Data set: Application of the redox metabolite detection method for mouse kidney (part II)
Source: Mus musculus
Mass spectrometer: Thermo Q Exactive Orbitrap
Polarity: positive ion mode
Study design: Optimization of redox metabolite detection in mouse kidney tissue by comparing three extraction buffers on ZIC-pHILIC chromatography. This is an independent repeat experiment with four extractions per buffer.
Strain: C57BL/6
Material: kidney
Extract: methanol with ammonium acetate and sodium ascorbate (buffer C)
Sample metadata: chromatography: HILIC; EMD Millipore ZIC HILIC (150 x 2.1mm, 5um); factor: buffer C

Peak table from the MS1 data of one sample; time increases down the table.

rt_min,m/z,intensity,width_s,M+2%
12.26,116.107,7.2e4,46,-
12.26,628.067,7.2e4,13,-
12.26,415.220,6.9e4,15,-
12.29,411.188,1.8e5,17,-
12.33,206.152,1.1e5,26,-
12.33,220.925,1.0e5,123,-
12.33,400.145,8.9e4,13,-
12.33,746.552,8.1e4,9,-
12.33,89.107,6.3e4,103,-
12.33,117.102,5.8e4,50,-
12.33,175.119,5.6e4,20,-
12.37,406.146,1.1e5,13,-
12.37,746.302,8.4e4,17,-
12.37,176.924,7.0e4,120,-
12.37,684.203,5.3e4,11,-
12.39,746.217,7.2e4,12,-
12.40,429.198,2.0e5,17,-
12.40,205.155,7.4e4,26,-
12.40,218.988,5.4e4,13,-
12.44,627.201,4.7e5,15,-
12.44,112.087,1.7e5,35,-
12.44,371.604,1.3e5,15,-
12.44,742.202,1.3e5,15,-
12.44,250.051,8.6e4,46,-
12.44,261.121,7.5e4,162,-
12.44,214.032,7.5e4,46,-
12.44,147.113,6.0e4,41,-
12.48,234.077,2.1e5,140,-
12.48,649.183,8.5e4,13,-
12.55,118.086,2.1e5,9,-
12.59,341.003,1.8e5,20,-
12.59,120.972,5.6e4,37,-
12.62,676.041,2.9e5,7,-
12.62,676.195,2.0e5,17,-
12.62,676.349,1.6e5,15,-
12.62,266.966,6.4e4,81,-
12.66,798.957,7.8e5,28,-
12.66,799.230,4.5e5,22,-
12.66,798.683,4.2e5,24,-
12.66,732.795,2.7e5,24,-
